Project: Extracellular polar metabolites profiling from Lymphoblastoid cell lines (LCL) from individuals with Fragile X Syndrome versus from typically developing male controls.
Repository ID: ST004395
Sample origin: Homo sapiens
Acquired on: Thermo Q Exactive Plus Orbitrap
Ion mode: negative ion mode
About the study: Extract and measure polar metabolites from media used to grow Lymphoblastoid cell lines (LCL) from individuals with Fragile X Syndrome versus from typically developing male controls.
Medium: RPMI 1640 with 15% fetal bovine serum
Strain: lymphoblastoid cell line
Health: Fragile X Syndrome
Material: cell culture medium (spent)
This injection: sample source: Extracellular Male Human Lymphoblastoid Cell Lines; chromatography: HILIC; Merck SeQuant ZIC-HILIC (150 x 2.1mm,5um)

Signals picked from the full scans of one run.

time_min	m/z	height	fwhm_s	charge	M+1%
8.52	265.083	6.2e4	17	-	-
8.52	117.054	6.0e4	21	-	-
8.52	341.109	5.8e4	14	-	-
8.54	146.965	2.4e5	11	-	-
8.54	153.027	1.6e5	13	-	-
8.56	404.105	1.1e5	13	1	14
8.56	314.097	8.5e4	7	-	-
8.56	336.079	5.0e4	6	-	-
8.56	316.890	4.8e4	11	1	13
8.57	300.081	1.2e5	6	1	21
8.57	322.063	6.1e4	5	-	-
8.57	310.077	5.8e4	7	-	-
8.59	161.913	9.1e4	16	-	-
8.59	100.984	8.0e4	26	-	-
8.59	237.871	7.9e4	10	-	-
8.59	92.928	7.4e4	13	-	-
8.59	208.020	6.1e4	7	-	-
8.59	172.957	5.7e4	11	-	-
8.59	239.871	5.1e4	10	-	-
8.61	231.023	2.4e5	6	-	-
8.61	324.094	2.4e5	15	-	-
8.61	173.056	1.2e5	14	-	-
8.61	143.915	9.9e4	19	-	-
8.61	242.873	5.0e4	10	-	-
8.61	236.870	4.8e4	13	-	-
8.64	91.039	5.0e4	7	-	-
8.64	272.883	3.7e5	48	-	-
8.64	226.102	3.1e5	13	-	-
8.64	257.034	1.3e5	9	1	5
8.66	99.924	3.5e5	27	-	-
8.66	286.060	1.0e5	11	-	-
8.66	243.062	7.7e4	21	-	-
8.66	528.082	5.2e4	15	-	-
8.66	94.037	4.6e4	9	-	-
8.68	128.038	2.3e5	14	-	-
8.68	382.101	2.0e5	9	-	-
8.68	359.045	1.8e5	17	-	-
8.68	337.051	1.5e5	17	-	-
8.68	103.998	8.6e4	20	-	-
8.68	199.986	6.0e4	7	-	-
8.68	441.034	5.5e4	20	-	-
8.69	506.084	4.7e4	16	1	33
8.71	189.077	4.5e5	10	-	-
8.71	173.046	3.7e5	6	-	-
8.71	160.051	3.6e5	6	-	-
8.71	146.035	3.6e5	10	-	-
8.71	210.078	3.3e5	9	-	-
8.71	116.024	3.1e5	6	-	-
8.71	133.040	3.0e5	6	-	-
8.71	184.062	2.9e5	9	-	-
8.71	216.088	2.7e5	10	-	-
8.71	119.024	2.5e5	6	-	-
8.71	201.077	2.5e5	7	-	-
8.71	196.062	2.5e5	9	-	-
8.71	108.038	2.5e5	6	-	-
8.71	164.045	2.3e5	4	-	-
8.71	174.066	2.2e5	4	-	-
8.71	183.067	2.2e5	4	-	-
8.71	117.020	2.1e5	4	-	-
8.71	228.089	2.0e5	3	-	-
8.71	241.084	2.0e5	3	-	-
8.71	135.055	2.0e5	9	-	-
8.71	158.071	1.9e5	4	-	-
8.71	185.082	1.9e5	6	-	-
8.71	202.980	1.8e5	13	-	-
8.71	146.031	1.8e5	6	-	-
8.71	200.094	1.8e5	7	-	-
8.71	204.088	1.7e5	7	-	-
8.71	120.019	1.6e5	9	-	-
8.71	119.060	1.6e5	4	-	-
8.71	255.100	1.6e5	3	-	-
8.71	161.082	1.6e5	7	-	-
8.71	199.073	1.5e5	6	-	-
8.71	199.062	1.5e5	4	-	-
8.71	203.093	1.5e5	6	-	-
8.71	211.073	1.5e5	4	-	-
8.71	158.035	1.5e5	4	-	-
8.71	240.089	1.5e5	3	-	-
8.71	159.030	1.5e5	11	-	-
8.71	230.104	1.4e5	3	-	-
8.71	394.134	1.4e5	10	-	-
8.71	128.029	1.4e5	7	-	-
8.71	229.084	1.3e5	3	-	-
8.71	169.051	1.3e5	11	-	-
8.71	133.059	1.3e5	19	-	-
8.71	203.056	1.2e5	14	-	-
8.71	110.071	1.2e5	13	-	-
8.71	77.968	1.2e5	105	-	-
8.71	193.072	1.2e5	4	-	-
8.71	182.046	1.1e5	9	-	-
8.71	142.040	1.1e5	7	-	-
8.71	135.066	1.1e5	7	-	-
8.71	339.988	1.1e5	10	1	14
8.71	224.094	1.1e5	3	-	-
8.71	151.061	1.1e5	7	-	-
8.71	96.055	1.1e5	23	-	-
8.71	132.019	1.0e5	7	-	-
8.71	227.105	1.0e5	3	-	-
8.71	253.084	9.6e4	3	-	-
8.71	242.104	9.6e4	4	-	-
8.71	257.116	8.8e4	4	-	-
8.71	135.970	8.7e4	82	-	-
8.71	244.084	8.7e4	4	-	-
8.71	232.084	8.5e4	3	-	-
8.71	267.100	8.5e4	4	-	-
8.71	220.083	8.4e4	6	-	-
8.71	251.105	8.4e4	4	-	-
8.71	271.095	7.6e4	4	-	-
8.71	254.067	7.3e4	33	-	-
8.71	126.030	7.1e4	6	-	-
8.71	238.073	7.0e4	4	-	-
8.71	162.030	6.9e4	13	-	-
8.71	230.067	6.7e4	10	-	-
8.71	282.111	6.7e4	4	-	-
8.71	103.039	6.7e4	13	-	-
8.71	222.078	6.2e4	4	-	-
8.71	250.085	6.1e4	4	-	-
8.71	264.101	6.1e4	4	-	-
8.71	259.095	6.0e4	4	-	-
8.71	240.062	5.9e4	6	-	-
8.71	258.100	5.9e4	4	-	-
8.71	285.111	5.9e4	4	-	-
8.71	234.099	5.9e4	4	-	-
8.71	294.111	5.7e4	4	-	-
8.71	227.068	5.7e4	4	-	-
8.71	91.930	5.6e4	19	-	-
8.71	231.088	5.6e4	4	-	-
8.71	227.093	5.5e4	6	-	-
8.71	239.068	5.5e4	4	-	-
8.71	266.116	5.3e4	4	-	-
8.71	238.084	5.3e4	4	-	-
8.71	231.100	5.3e4	4	-	-
8.71	235.073	5.3e4	4	-	-
8.71	221.067	4.8e4	4	-	-
8.71	278.116	4.8e4	3	-	-
8.71	268.095	4.8e4	4	-	-
8.71	242.115	4.8e4	4	-	-
8.71	295.998	4.6e4	11	-	-
8.71	250.093	4.6e4	4	-	-
8.71	226.096	4.6e4	10	-	-
8.73	349.019	3.5e5	13	-	-
8.73	215.960	3.0e5	16	-	-
8.73	191.019	2.5e5	20	-	-
8.73	129.018	2.0e5	10	-	-
8.73	488.162	2.0e5	13	1	20
8.73	170.996	1.1e5	13	-	-
8.73	98.938	1.0e5	20	-	-
8.73	350.016	9.5e4	13	-	-
8.73	372.996	9.1e4	13	-	-
8.73	357.035	8.5e4	15	-	-
8.73	338.067	7.2e4	15	-	-
8.73	276.998	6.8e4	7	-	-
8.73	78.958	6.4e4	6	-	-
8.73	331.055	5.8e4	14	-	-
8.73	327.001	5.4e4	11	-	-
8.73	327.997	4.8e4	15	-	-
8.73	247.969	1.9e5	13	-	-
8.75	243.977	2.9e5	15	1	12
8.75	267.012	2.7e5	9	1	10
8.75	139.980	2.3e5	16	-	-
8.75	371.001	1.9e5	14	-	-
8.75	265.148	1.0e5	13	-	-
8.75	219.976	1.0e5	14	-	-
8.75	166.959	1.0e5	9	-	-
8.75	129.031	1.0e5	13	-	-
8.75	180.066	7.7e4	14	-	-
8.75	371.998	7.4e4	15	-	-
8.75	317.057	5.2e4	9	-	-
8.76	540.037	8.0e4	13	-	-
8.78	181.975	3.8e5	17	-	-
8.78	115.075	2.3e5	159	-	-
8.78	866.356	2.0e5	11	1	51
8.78	186.040	1.7e5	11	-	-
8.78	78.965	1.1e5	100	-	-
8.78	97.058	8.1e4	9	-	-
8.78	228.960	7.5e4	13	1	15
8.78	124.006	6.6e4	6	-	-
8.78	241.072	6.1e4	2	-	-
8.78	299.018	6.1e4	6	-	-
8.78	164.115	4.8e4	17	-	-
8.78	297.022	3.7e5	11	-	-
8.78	351.014	1.3e5	11	-	-
8.80	96.976	2.4e5	20	-	-
8.80	315.069	1.6e5	14	1	22
8.80	72.008	1.3e5	16	-	-
8.80	323.948	1.2e5	10	-	-
8.80	115.014	9.8e4	10	-	-
8.80	104.059	8.5e4	6	-	-
8.80	577.234	7.2e4	14	3	89
8.80	313.974	6.5e4	11	-	-
8.80	169.097	6.2e4	56	-	-
8.80	432.924	5.7e4	11	-	-
8.80	225.966	5.2e4	14	-	-
8.80	317.085	5.2e4	13	-	-
8.80	220.974	4.8e4	13	-	-
8.80	250.019	4.6e4	10	-	-
8.81	366.064	5.6e4	11	-	-
8.83	95.979	3.9e5	112	-	-
8.83	89.034	2.9e5	11	-	-
8.83	866.857	1.6e5	10	-	-
8.83	267.072	1.4e5	13	-	-
8.83	344.082	1.3e5	10	1	9
8.83	142.050	1.3e5	23	-	-
8.83	186.025	8.2e4	16	-	-
8.83	185.974	7.7e4	16	-	-
8.83	248.973	6.3e4	9	-	-
8.83	84.937	5.8e4	14	-	-
8.83	115.050	5.5e4	20	-	-
8.83	432.673	5.4e4	10	-	-
8.83	102.931	4.8e4	9	-	-
8.85	134.034	2.5e5	6	-	-
8.85	96.984	8.0e4	24	-	-
8.85	224.023	7.9e4	9	-	-
8.85	336.001	5.0e4	10	-	-
8.85	526.021	4.9e4	6	1	24
8.85	97.028	4.7e4	32	-	-
8.85	335.003	1.8e5	9	-	-
8.87	323.047	1.4e5	7	1	8
8.87	173.008	1.2e5	11	-	-
8.87	201.051	9.7e4	10	-	-
8.87	273.883	8.4e4	48	-	-
8.87	336.999	7.3e4	10	1	11
8.87	119.034	5.7e4	27	-	-
8.87	240.000	4.7e4	10	-	-
8.88	356.985	1.1e5	9	-	-
8.88	345.029	5.5e4	10	-	-
8.90	212.013	1.8e5	12	-	-
8.90	213.185	9.3e4	66	-	-
8.90	202.035	4.7e4	6	-	-
8.90	94.037	4.6e4	20	-	-
8.90	274.973	1.9e5	11	-	-
8.90	330.067	8.2e4	8	-	-
8.92	125.964	2.6e5	12	-	-
8.92	160.060	2.1e5	12	-	-
8.92	112.015	1.9e5	13	-	-
8.92	232.955	1.2e5	9	1	23
8.92	216.853	6.1e4	32	-	-
8.92	133.026	5.9e4	11	-	-
8.92	230.024	5.5e4	10	-	-
8.92	138.019	4.8e4	10	-	-
8.94	111.008	2.3e5	17	-	-
8.94	206.958	1.9e5	12	-	-
8.94	320.988	1.9e5	8	-	-
8.94	132.024	1.3e5	9	-	-
8.94	342.969	1.1e5	9	-	-
8.94	144.975	9.9e4	10	-	-
8.94	132.019	6.7e4	17	-	-
8.94	169.954	6.5e4	10	-	-
8.94	113.925	5.3e4	13	-	-
8.94	141.980	4.6e4	9	-	-
8.95	322.983	7.9e4	8	-	-
8.97	171.005	8.9e4	14	-	-
8.97	229.961	6.9e4	9	-	-
8.97	331.014	6.1e4	8	1	9
8.97	196.909	5.7e4	25	-	-
8.97	233.954	4.8e4	10	-	-
8.97	239.937	4.7e4	12	-	-
8.99	154.011	3.5e5	13	-	-
8.99	212.949	1.2e5	13	-	-
8.99	309.032	8.4e4	8	-	-
8.99	191.093	7.7e4	12	-	-
8.99	205.072	7.5e4	16	-	-
8.99	98.035	7.0e4	13	-	-
8.99	172.009	5.7e4	10	-	-
8.99	193.072	5.3e4	12	-	-
8.99	95.060	5.2e4	19	-	-
8.99	126.030	5.1e4	22	-	-
9.00	274.950	6.7e4	8	-	-
9.02	217.007	1.2e5	12	-	-
9.02	143.915	1.1e5	43	-	-
9.02	234.872	9.8e4	26	-	-
9.02	316.890	8.3e4	17	1	29
9.02	135.030	6.8e4	6	-	-
9.02	259.977	5.1e4	7	-	-
9.02	89.020	4.9e4	7	-	-
9.04	122.024	1.6e5	16	-	-
9.04	238.870	1.3e5	29	-	-
9.04	194.004	1.0e5	12	-	-
9.04	236.870	7.0e4	28	-	-
9.04	242.873	6.7e4	27	-	-
9.04	203.093	6.4e4	12	-	-
9.04	158.035	6.3e4	13	-	-
9.04	132.899	6.2e4	20	-	-
9.04	188.093	6.1e4	7	-	-
9.04	172.051	5.9e4	6	-	-
9.04	141.066	5.6e4	19	-	-
9.04	133.013	5.4e4	15	-	-
9.07	237.871	1.1e5	28	-	-
9.07	161.913	1.1e5	26	-	-
9.07	166.014	8.8e4	15	-	-
9.07	142.040	5.4e4	12	-	-
9.07	257.947	5.3e4	11	-	-
9.09	99.007	3.3e5	7	-	-
9.09	159.029	1.3e5	10	-	-
9.11	260.023	4.4e5	16	1	12
9.11	157.013	3.4e5	26	-	-
9.11	112.039	3.3e5	43	-	-
9.11	145.013	2.5e5	4	-	-
9.11	192.911	1.7e5	48	-	-
9.11	118.926	1.4e5	29	-	-
9.11	162.959	8.5e4	16	-	-
9.11	246.955	8.4e4	14	-	-
9.11	103.039	8.3e4	25	-	-
9.11	282.006	7.3e4	10	-	-
9.11	184.954	4.8e4	13	-	-
9.11	251.004	4.7e4	11	-	-
9.14	253.032	2.2e5	12	1	10
9.14	404.105	1.2e5	14	1	15
9.14	197.006	7.6e4	7	-	-
9.14	296.086	5.9e4	9	-	-
9.14	92.928	5.7e4	42	-	-
9.16	274.105	4.5e5	10	1	13
9.16	99.007	4.2e5	7	-	-
9.16	172.957	1.3e5	16	-	-
9.16	196.903	1.3e5	48	-	-
9.16	216.944	9.8e4	12	-	-
9.16	239.871	6.7e4	28	-	-
9.16	202.945	5.5e4	15	-	-
9.16	196.022	5.1e4	12	-	-
9.16	228.932	5.0e4	15	-	-
9.19	91.930	7.3e4	43	-	-
9.19	256.939	6.7e4	19	-	-
9.19	90.922	6.0e4	36	-	-
9.19	235.953	5.8e4	12	-	-
9.19	275.014	5.6e4	13	-	-
9.19	350.861	4.9e4	46	-	-
9.21	74.992	1.1e5	33	-	-
9.23	240.871	1.6e5	29	-	-
9.23	162.892	5.2e4	30	-	-
9.23	100.003	4.7e4	17	-	-
9.26	155.035	6.0e4	9	-	-
9.26	94.003	5.4e4	9	-	-
9.26	176.082	5.3e4	10	-	-
9.26	76.003	5.3e4	6	-	-
9.26	182.046	4.6e4	19	-	-
9.28	108.019	1.9e5	9	-	-
9.28	166.995	1.4e5	13	-	-
9.28	161.082	9.4e4	25	-	-
9.28	229.992	9.4e4	8	-	-
9.28	191.093	8.4e4	7	-	-
9.28	258.038	7.7e4	10	-	-
9.28	135.067	7.4e4	6	-	-
9.28	296.038	7.0e4	20	-	-
9.28	146.054	6.9e4	10	-	-
9.28	135.030	5.3e4	9	-	-
9.29	366.881	5.9e4	13	-	-
9.31	429.002	8.1e4	7	-	-
9.31	362.883	6.8e4	10	-	-
9.31	153.030	4.6e4	16	-	-
9.31	367.882	4.6e4	10	-	-
9.31	365.882	7.2e4	10	-	-
9.33	300.991	8.6e4	12	-	-
9.33	74.005	6.8e4	6	-	-
9.33	156.959	6.6e4	12	-	-
9.33	407.020	6.6e4	10	-	-
9.33	201.949	6.5e4	10	-	-
9.33	226.929	6.3e4	12	-	-
9.34	344.976	5.5e4	12	-	-
9.36	227.936	1.9e5	12	-	-
9.36	368.882	1.1e5	10	-	-
9.36	109.076	5.6e4	53	-	-
9.36	262.994	5.3e4	11	-	-
9.36	89.020	4.6e4	6	-	-
9.36	501.024	2.9e5	8	1	15
9.36	523.006	1.9e5	8	1	15
9.38	186.078	4.4e5	10	-	-
9.38	93.008	3.2e5	9	-	-
9.38	172.062	3.2e5	10	-	-
9.38	189.077	3.2e5	10	-	-
9.38	187.062	3.0e5	10	-	-
9.38	144.056	2.9e5	10	-	-
9.38	198.078	2.9e5	10	-	-
9.38	173.046	2.8e5	9	-	-
9.38	160.051	2.7e5	10	-	-
9.38	116.024	2.6e5	9	-	-
9.38	119.024	2.6e5	9	-	-
9.38	177.077	2.5e5	10	-	-
9.38	146.035	2.4e5	9	-	-
9.38	216.089	2.4e5	9	-	-
9.38	133.040	2.2e5	10	-	-
9.38	158.046	2.2e5	9	-	-
9.38	210.078	2.1e5	10	-	-
9.38	184.062	2.1e5	9	-	-
9.38	183.067	2.1e5	9	-	-
9.38	146.071	2.1e5	19	-	-
9.38	214.073	2.0e5	9	-	-
9.38	213.089	2.0e5	10	-	-
9.38	190.073	2.0e5	10	-	-
9.38	201.077	1.9e5	10	-	-
9.38	96.976	1.9e5	26	-	-
9.38	161.082	1.8e5	7	-	-
9.38	228.089	1.8e5	3	-	-
9.38	196.062	1.6e5	10	-	-
9.38	89.013	1.6e5	9	-	-
9.38	534.961	1.6e5	9	1	30
9.38	155.035	1.6e5	7	-	-
9.38	212.094	1.6e5	9	-	-
9.38	164.046	1.5e5	9	-	-
9.38	188.057	1.5e5	10	-	-
9.38	174.066	1.5e5	10	-	-
